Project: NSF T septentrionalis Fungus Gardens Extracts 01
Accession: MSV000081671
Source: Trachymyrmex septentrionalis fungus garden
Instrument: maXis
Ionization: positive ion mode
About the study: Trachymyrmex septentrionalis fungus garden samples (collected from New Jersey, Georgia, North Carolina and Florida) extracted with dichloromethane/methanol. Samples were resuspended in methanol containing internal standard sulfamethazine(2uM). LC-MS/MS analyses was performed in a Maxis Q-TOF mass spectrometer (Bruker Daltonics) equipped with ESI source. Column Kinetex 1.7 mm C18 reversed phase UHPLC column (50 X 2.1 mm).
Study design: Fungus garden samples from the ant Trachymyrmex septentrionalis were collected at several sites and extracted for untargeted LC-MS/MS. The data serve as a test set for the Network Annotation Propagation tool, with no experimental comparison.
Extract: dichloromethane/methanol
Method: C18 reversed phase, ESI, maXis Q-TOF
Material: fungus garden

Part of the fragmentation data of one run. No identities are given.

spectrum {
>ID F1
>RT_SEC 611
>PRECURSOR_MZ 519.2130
     peak_mz        Abund
    437.1351          100
    271.1569           25
    438.1372           17
    242.1183           10
    439.1323            9
    272.1601            5
    353.2335            4
    369.0693            4
    310.1821            4
    243.1214            3
    327.0641            3
    404.1544            2
    519.2135            2
    228.1028            2
}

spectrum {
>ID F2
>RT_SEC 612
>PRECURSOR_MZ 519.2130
     peak_mz        Abund
    437.1341          100
    271.1571           27
    438.1388           22
    242.1181           11
    439.1319            7
    353.2362            4
    369.0734            4
    272.1596            4
    404.1545            3
    243.1202            3
    270.1499            3
    310.1807            2
}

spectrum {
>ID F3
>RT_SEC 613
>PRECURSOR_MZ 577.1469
     peak_mz        Abund
    410.1604          100
    187.1116           32
    411.1633           28
    243.1744           26
    354.0974           16
    412.1572           10
    215.1804            8
    577.1459            8
    261.1313            7
    382.1673            6
    244.1787            5
    355.1001            4
    229.1570            4
    188.1174            3
}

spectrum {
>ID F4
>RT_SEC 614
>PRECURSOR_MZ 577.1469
     peak_mz        Abund
    410.1603          100
    187.1127           34
    243.1741           28
    411.1632           26
    354.0975           18
    412.1611           12
    382.1664           11
    215.1809            9
    188.1147            6
    261.1292            5
    229.1593            5
    577.1484            4
    244.1797            3
    356.0934            3
}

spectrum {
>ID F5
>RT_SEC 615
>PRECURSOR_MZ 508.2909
     peak_mz        Abund
    506.3983          100
    492.4208           89
    410.3421           51
    167.9937           45
    186.0909           38
    493.4191           29
    490.2840           27
    394.4024           26
    268.1700           26
    411.3445           22
    476.2590           20
    242.1528           18
    491.2849           17
    169.0003           17
}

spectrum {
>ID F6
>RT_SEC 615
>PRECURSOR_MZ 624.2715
     peak_mz        Abund
    624.2719          100
    568.2117           66
    313.2721           21
    361.1409           20
    512.1453           19
    569.2131           15
    417.1995           14
    570.2108           13
    261.2209            9
    335.2571            9
    193.0538            7
    345.1573            5
    573.4885            5
    284.9224            5
}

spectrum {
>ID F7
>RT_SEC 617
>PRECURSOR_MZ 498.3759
     peak_mz        Abund
    207.1180          100
    205.1067           18
    301.1867           16
    232.0827           16
    239.0901           15
    207.2122           15
    343.1940           15
    208.1233           15
    496.4807           14
    376.2749           14
    331.1857           13
    496.5752           13
    241.0942           12
    179.0843           12
}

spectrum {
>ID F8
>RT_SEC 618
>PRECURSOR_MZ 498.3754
     peak_mz        Abund
    207.1162          100
    208.1214           12
    205.1060           10
    496.3879            9
    396.2969            9
    241.1056            8
    387.2053            5
    170.1976            5
    196.1695            5
    231.2143            5
    316.2625            4
    460.3515            4
    226.2523            4
    305.2794            4
}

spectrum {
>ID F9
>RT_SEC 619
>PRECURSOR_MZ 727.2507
     peak_mz        Abund
    560.2632          100
    561.2674           30
    562.2661           18
    589.5186           15
    294.1339           13
    356.1121            5
    239.0882            5
    231.1744            4
    590.5269            4
    563.2627            3
    312.1420            3
    237.0748            3
    391.2822            3
    724.3964            3
}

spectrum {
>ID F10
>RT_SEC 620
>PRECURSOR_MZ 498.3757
     peak_mz        Abund
    207.1170          100
    208.1179           12
    241.1080           10
    496.4081            8
    178.0817            4
    177.0668            3
    239.0834            3
    496.4498            3
    179.0918            3
    372.2955            3
    382.3427            3
    201.9670            3
    187.0603            3
    495.4653            3
}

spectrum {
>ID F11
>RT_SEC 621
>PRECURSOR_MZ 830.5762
     peak_mz        Abund
    830.5763          100
    770.5569           13
    334.1670            9
    352.1762            6
    771.5515            6
    335.1698            5
    828.5760            5
    316.1519            4
    353.1800            4
    718.4612            3
    339.1422            3
    297.1331            3
    337.1302            2
    768.5315            2
}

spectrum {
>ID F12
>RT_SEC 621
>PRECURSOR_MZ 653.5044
     peak_mz        Abund
    527.3641          100
    401.2229           31
    528.3696           30
    351.2999           21
    650.4661           20
    651.4729           16
    275.0836           15
    369.3123           13
    651.5557           12
    352.2908           11
    333.2917            9
    335.2629            9
    387.3226            8
    402.2285            8
}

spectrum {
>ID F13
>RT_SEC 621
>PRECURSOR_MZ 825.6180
     peak_mz        Abund
    334.1644          100
    352.1766           60
    335.1655           31
    353.1829           23
    316.1520           15
    288.1610           13
    350.1528           12
    306.1724            9
    270.1493            8
    260.1647            7
    529.3666            6
    200.1368            6
    317.1585            5
    611.4794            5
}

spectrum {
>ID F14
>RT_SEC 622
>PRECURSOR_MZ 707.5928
     peak_mz        Abund
    395.3275          100
    377.3156           97
    564.5042           53
    563.5039           48
    691.4826           37
    378.3069           32
    191.1408           29
    707.5893           28
    692.4904           28
    359.3024           21
    563.3281           17
    705.5167           17
    215.0482           17
    383.0931           17
}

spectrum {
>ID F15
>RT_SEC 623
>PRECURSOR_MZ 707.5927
     peak_mz        Abund
    563.5037          100
    377.3151           87
    395.3258           47
    378.3031           46
    704.5605           36
    564.5056           30
    691.4901           28
    565.3518           24
    579.3461           17
    566.3423           17
    379.2999           17
    453.2203           17
    359.3080           16
    215.0568           16
}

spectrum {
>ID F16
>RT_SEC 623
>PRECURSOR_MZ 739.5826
     peak_mz        Abund
    308.1496          100
    309.1515           20
    306.1324           17
    290.1382           15
    244.1353           10
    737.6208            7
    262.1451            6
    736.6099            6
    216.1406            5
    288.1234            5
    272.1286            5
    291.1414            4
    563.4992            3
    280.1564            3
}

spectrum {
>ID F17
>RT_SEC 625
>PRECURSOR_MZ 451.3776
     peak_mz        Abund
    451.3792          100
    449.3839           24
    449.2708           14
    448.3726           11
    206.1999           10
    184.1486            9
    296.2039            8
    399.3941            8
    217.0884            8
    173.2162            7
    377.3165            7
    448.3354            7
    201.1255            6
    264.2723            6
}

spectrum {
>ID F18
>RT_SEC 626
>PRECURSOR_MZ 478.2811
     peak_mz        Abund
    446.2527          100
    478.2822           55
    167.9966           50
    476.4137           30
    448.2607           21
    475.3906           20
    447.2575           20
    459.4468           18
    168.9947           15
    458.4382           15
    169.9869           13
    460.2686           11
    244.1730           11
    261.2841           11
}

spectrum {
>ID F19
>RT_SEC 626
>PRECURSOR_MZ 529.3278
     peak_mz        Abund
    430.2224          100
    402.2285           64
    451.1536           26
    431.2330           26
    403.2320           15
    432.2141           13
    429.2349           10
    167.9925            9
    509.4825            7
    171.9953            6
    227.0936            6
    345.3714            6
    527.5328            6
    527.4333            6
}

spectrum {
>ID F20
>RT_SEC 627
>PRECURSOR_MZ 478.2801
     peak_mz        Abund
    478.2834          100
    446.2578           90
    167.9940           46
    447.2560           36
    476.4060           16
    475.4025           11
    169.9922           10
    476.3587            9
    460.2766            8
    311.3057            8
    369.2701            8
    354.1838            7
    376.3567            7
    308.3277            7
}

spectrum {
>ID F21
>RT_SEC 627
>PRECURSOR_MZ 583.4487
     peak_mz        Abund
    247.0741          100
    191.0107           85
    367.2263           16
    248.0827           16
    581.4853           13
    352.3560           12
    192.0144           12
    468.3466           12
    565.3450            8
    454.2281            7
    368.2268            7
    331.0903            7
    327.0826            6
    199.9678            6
}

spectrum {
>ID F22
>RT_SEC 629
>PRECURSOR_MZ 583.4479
     peak_mz        Abund
    191.0101          100
    247.0774           45
    328.0827           22
    248.0743           16
    169.9933           13
    327.0862           13
    301.2061           12
    454.2260           12
    562.3201           12
    458.2822           11
    367.2394           11
    467.3137           11
    209.1349           11
    216.1081           10
}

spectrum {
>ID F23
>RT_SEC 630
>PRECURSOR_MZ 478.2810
     peak_mz        Abund
    478.2787          100
    167.9930           79
    476.3530           57
    476.4221           32
    476.4035           27
    169.9859           26
    475.3988           22
    217.1963           20
    287.9369           20
    251.0453           19
    446.2555           18
    458.4380           17
    261.2610           15
    180.0048           14
}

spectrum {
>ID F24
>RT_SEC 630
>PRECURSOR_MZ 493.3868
     peak_mz        Abund
    381.2624          100
    493.3830           59
    269.1349           23
    382.2617           17
    223.1314           11
    491.4322            5
    490.4427            5
    326.3228            4
    491.3052            4
    490.2993            4
    364.3656            3
    491.4939            3
    381.3596            3
    276.1767            3
}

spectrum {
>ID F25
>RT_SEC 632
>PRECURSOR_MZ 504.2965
     peak_mz        Abund
    167.9957          100
    245.2259           30
    169.9928           15
    221.2335           13
    189.1667           12
    284.2867           10
    295.1647           10
    182.1854            8
    263.2431            8
    190.1666            7
    502.4023            7
    176.1545            7
    170.9888            6
    310.3116            6
}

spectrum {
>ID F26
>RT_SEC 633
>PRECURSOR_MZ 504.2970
     peak_mz        Abund
    167.9949          100
    168.9966           29
    169.9926           22
    263.2427           16
    245.2275           15
    295.1688           12
    168.0343           11
    502.4492           11
    221.2229           11
    502.4991           10
    268.2979            8
    502.4166            8
    388.3245            8
    285.2560            7
}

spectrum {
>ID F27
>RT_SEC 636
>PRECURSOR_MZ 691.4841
     peak_mz        Abund
    565.3433          100
    453.2194           85
    691.4806           50
    439.1982           39
    566.3455           31
    689.5300           31
    327.0818           25
    454.2182           24
    552.5041           23
    575.4987           19
    579.3609           17
    631.5325           16
    688.5636           15
    390.3621           14
}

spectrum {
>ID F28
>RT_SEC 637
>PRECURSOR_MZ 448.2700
     peak_mz        Abund
    167.9958          100
    448.2699           38
    168.9973           11
    169.9895           10
    446.3769            6
    366.2341            5
    203.1749            4
    399.4106            4
    284.3152            4
    295.2403            4
    168.0707            3
    227.1856            3
    263.2863            3
    308.2004            3
}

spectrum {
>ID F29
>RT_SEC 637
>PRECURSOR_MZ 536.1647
     peak_mz        Abund
    299.0612          100
    281.0520           28
    300.0632           21
    344.9765           20
    326.9700           19
    516.3340           17
    359.0232           16
    282.0487           11
    225.0428            9
    346.9777            9
    416.0391            9
    239.0993            9
    345.9752            8
    415.0379            8
}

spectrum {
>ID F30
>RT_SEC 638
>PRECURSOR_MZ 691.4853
     peak_mz        Abund
    565.3438          100
    691.4845           86
    689.5356           62
    579.3620           58
    566.3459           51
    453.2186           46
    439.2024           45
    551.5079           41
    327.0804           38
    567.3513           20
    454.2203           19
    263.2360           18
    633.5186           16
    437.1932           15
}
